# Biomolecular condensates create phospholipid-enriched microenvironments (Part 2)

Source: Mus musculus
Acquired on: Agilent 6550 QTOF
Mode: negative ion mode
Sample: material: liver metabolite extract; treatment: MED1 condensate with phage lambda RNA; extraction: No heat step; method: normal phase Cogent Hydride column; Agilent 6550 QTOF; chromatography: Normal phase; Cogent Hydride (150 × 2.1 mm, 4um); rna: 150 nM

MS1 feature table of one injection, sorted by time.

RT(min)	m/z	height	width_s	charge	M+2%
0.23	233.028	2.5e3	8	-	-
0.24	1026.935	3.4e3	6	-	-
0.29	1026.983	2.7e3	7	-	-
0.34	938.932	2.4e3	19	-	-
0.43	888.935	2.6e3	8	-	-
0.46	1026.959	2.3e3	8	-	-
0.47	988.928	2.4e3	11	-	-
0.47	738.946	2.4e3	11	-	-
0.51	1038.924	2.1e3	11	-	-
0.53	1088.923	2.7e3	9	-	-
0.59	288.006	4.2e4	13	-	-
0.59	139.003	3.4e4	15	-	-
0.61	333.039	4.7e4	14	-	-
0.61	190.015	4.7e4	7	-	-
0.61	373.083	4.7e4	14	-	-
0.61	266.030	4.4e4	10	-	-
0.61	356.009	4.3e4	14	-	-
0.61	324.032	4.3e4	14	-	-
0.61	121.030	4.2e4	15	-	-
0.61	389.077	4.0e4	14	-	-
0.61	102.020	3.9e4	11	-	-
0.61	160.025	3.9e4	11	-	-
0.61	295.032	3.7e4	14	-	-
0.61	271.052	3.6e4	7	-	-
0.61	286.999	3.0e4	15	-	-
0.61	374.009	2.8e4	14	-	-
0.62	347.067	3.5e4	9	-	-
0.62	352.005	3.2e4	15	-	-
0.62	698.009	2.9e4	14	-	-
0.62	361.004	2.8e4	12	-	-
0.64	539.942	4.4e4	12	-	-
0.64	537.637	3.6e4	12	-	-
0.64	174.041	3.5e4	14	-	-
0.64	353.001	3.4e4	15	-	-
0.64	454.004	3.0e4	12	-	-
0.64	257.036	2.7e4	14	-	-
0.64	339.009	2.4e4	14	-	-
0.66	361.997	4.1e4	16	-	-
0.66	393.012	3.3e4	13	-	-
0.66	285.002	3.0e4	13	-	-
0.66	205.011	2.3e4	10	-	-
0.67	89.025	3.6e4	13	-	-
0.67	376.992	3.4e4	16	-	-
0.67	433.011	2.8e4	13	-	-
0.67	204.991	2.6e4	15	-	-
0.67	196.905	2.6e4	11	-	-
0.67	320.997	2.2e4	9	-	-
0.69	242.988	4.1e4	16	-	-
0.69	309.000	4.1e4	20	-	-
0.69	254.997	2.5e4	13	-	-
0.69	289.001	2.3e4	10	-	-
0.69	455.009	2.2e4	15	-	-
0.71	129.092	3.7e4	13	-	-
0.71	339.327	3.0e4	11	-	-
0.71	280.984	2.7e4	6	-	-
0.71	132.954	2.4e4	9	-	-
0.71	190.998	2.4e4	10	-	-
0.71	129.056	2.4e4	11	-	-
0.71	36.965	2.3e4	9	-	-
0.71	337.001	2.2e4	7	-	-
0.71	160.937	2.1e4	9	-	-
0.71	126.905	2.1e4	10	-	-
0.71	383.008	1.9e4	8	-	-
0.71	196.986	1.8e4	7	-	-
0.71	405.268	1.7e4	7	-	-
0.72	34.968	4.5e4	14	-	-
0.72	259.002	3.5e4	15	-	-
0.72	131.035	2.6e4	10	-	-
0.72	60.017	2.2e4	10	-	-
0.72	325.003	1.9e4	8	-	-
0.72	381.007	1.8e4	9	-	-
0.72	241.003	1.7e4	7	-	-
0.72	255.197	1.6e4	7	-	-
0.72	248.020	1.6e4	5	-	-
0.74	270.989	3.7e4	18	-	-
0.74	234.997	3.3e4	12	-	-
0.74	391.093	3.1e4	12	-	-
0.74	441.004	3.0e4	12	-	-
0.74	238.980	2.7e4	13	-	-
0.74	507.514	2.6e4	11	-	-
0.74	437.436	2.5e4	10	-	-
0.74	521.529	2.5e4	10	-	-
0.74	259.921	2.5e4	8	-	-
0.74	187.999	2.4e4	10	-	-
0.74	549.560	2.4e4	9	-	-
0.74	143.072	2.3e4	6	-	-
0.74	238.996	2.3e4	8	-	-
0.74	302.009	2.2e4	9	-	-
0.74	135.971	2.1e4	9	-	-
0.74	297.244	2.1e4	9	-	-
0.74	577.592	2.0e4	8	-	-
0.74	185.118	2.0e4	7	-	-
0.74	270.004	1.8e4	8	-	-
0.74	605.623	1.8e4	7	-	-
0.74	623.018	1.7e4	6	-	-
0.74	479.012	1.6e4	6	-	-
0.74	358.012	1.5e4	7	-	-
0.76	294.984	4.8e4	18	-	-
0.76	241.217	4.5e4	16	-	-
0.76	180.990	4.4e4	18	-	-
0.76	379.252	4.3e4	13	-	-
0.76	170.992	4.3e4	24	-	-
0.76	99.009	4.2e4	15	-	-
0.76	297.280	4.2e4	12	-	-
0.76	199.171	4.0e4	14	-	-
0.76	359.000	3.9e4	16	-	-
0.76	176.999	3.6e4	16	-	-
0.76	311.296	3.5e4	11	-	-
0.76	118.928	3.4e4	15	-	-
0.76	353.342	3.2e4	11	-	-
0.76	503.008	3.1e4	11	1	75
0.76	508.048	2.9e4	8	-	-
0.76	142.995	2.9e4	15	-	-
0.76	409.405	2.8e4	10	-	-
0.76	325.045	2.7e4	8	-	-
0.76	171.103	2.7e4	10	-	-
0.76	215.068	2.7e4	11	-	-
0.76	493.499	2.7e4	11	-	-
0.76	146.988	2.6e4	15	-	-
0.76	369.060	2.4e4	9	-	-
0.76	115.076	2.4e4	10	-	-
0.76	451.451	2.4e4	9	-	-
0.76	479.484	2.4e4	9	-	-
0.76	423.420	2.3e4	9	-	-
0.76	206.998	2.2e4	7	-	-
0.76	403.007	2.2e4	9	-	-
0.76	62.988	2.2e4	10	-	-
0.76	523.012	2.2e4	9	-	-
0.76	296.888	2.1e4	8	-	-
0.76	264.999	2.0e4	9	-	-
0.76	237.000	2.0e4	8	-	-
0.76	199.134	2.0e4	8	-	-
0.76	281.249	1.9e4	7	-	-
0.76	247.941	1.8e4	9	-	-
0.76	483.013	1.8e4	8	-	-
0.76	481.014	1.8e4	9	-	-
0.76	350.915	1.8e4	8	-	-
0.76	273.891	1.7e4	8	-	-
0.76	579.019	1.7e4	7	-	-
0.76	533.015	1.7e4	6	-	-
0.76	525.015	1.7e4	6	-	-
0.76	156.004	1.7e4	6	-	-
0.76	260.919	1.7e4	7	-	-
0.76	607.023	1.6e4	5	-	-
0.76	241.181	1.6e4	5	-	-
0.76	187.097	1.6e4	7	-	-
0.76	611.017	1.5e4	6	-	-
0.77	412.825	4.8e4	11	1	-
0.77	351.017	4.7e4	9	-	-
0.77	326.991	4.7e4	18	-	-
0.77	295.890	4.6e4	13	-	-
0.77	185.155	4.3e4	13	-	-
0.77	213.186	4.1e4	13	-	-
0.77	273.073	4.1e4	15	-	-
0.77	325.311	3.6e4	11	-	-
0.77	208.935	3.6e4	12	-	-
0.77	302.997	3.4e4	16	-	-
0.77	373.009	3.4e4	15	-	-
0.77	367.003	3.2e4	15	-	-
0.77	276.932	3.2e4	10	-	-
0.77	369.006	3.1e4	12	-	-
0.77	389.011	2.8e4	12	-	-
0.77	381.374	2.8e4	11	-	-
0.77	448.999	2.8e4	12	-	-
0.77	367.358	2.7e4	10	-	-
0.77	127.002	2.6e4	15	-	-
0.77	465.468	2.5e4	11	-	-
0.77	395.389	2.5e4	10	-	-
0.77	236.921	2.5e4	10	-	-
0.77	330.002	2.4e4	14	-	-
0.77	535.544	2.4e4	9	-	-
0.77	426.998	2.4e4	10	-	-
0.77	491.006	2.3e4	10	-	-
0.77	202.999	2.2e4	10	-	-
0.77	399.010	2.2e4	10	-	-
0.77	307.002	2.2e4	10	-	-
0.77	439.009	2.2e4	8	-	-
0.77	275.000	2.1e4	9	-	-
0.77	499.013	2.1e4	9	-	-
0.77	182.990	2.0e4	9	-	-
0.77	487.017	2.0e4	9	-	-
0.77	192.912	2.0e4	9	-	-
0.77	269.212	2.0e4	8	-	-
0.77	563.576	2.0e4	9	-	-
0.77	157.088	2.0e4	9	-	-
0.77	411.012	1.9e4	7	-	-
0.77	581.012	1.9e4	8	-	-
0.77	146.043	1.9e4	7	-	-
0.77	555.016	1.9e4	9	-	-
0.77	541.008	1.8e4	8	-	-
0.77	565.017	1.8e4	8	-	-
0.77	384.013	1.8e4	7	-	-
0.77	413.009	1.8e4	8	-	-
0.77	535.013	1.8e4	7	-	-
0.77	457.013	1.8e4	8	-	-
0.77	143.081	1.8e4	7	-	-
0.77	471.011	1.8e4	7	-	-
0.77	475.013	1.8e4	7	-	-
0.77	497.013	1.8e4	7	-	-
0.77	394.013	1.8e4	6	-	-
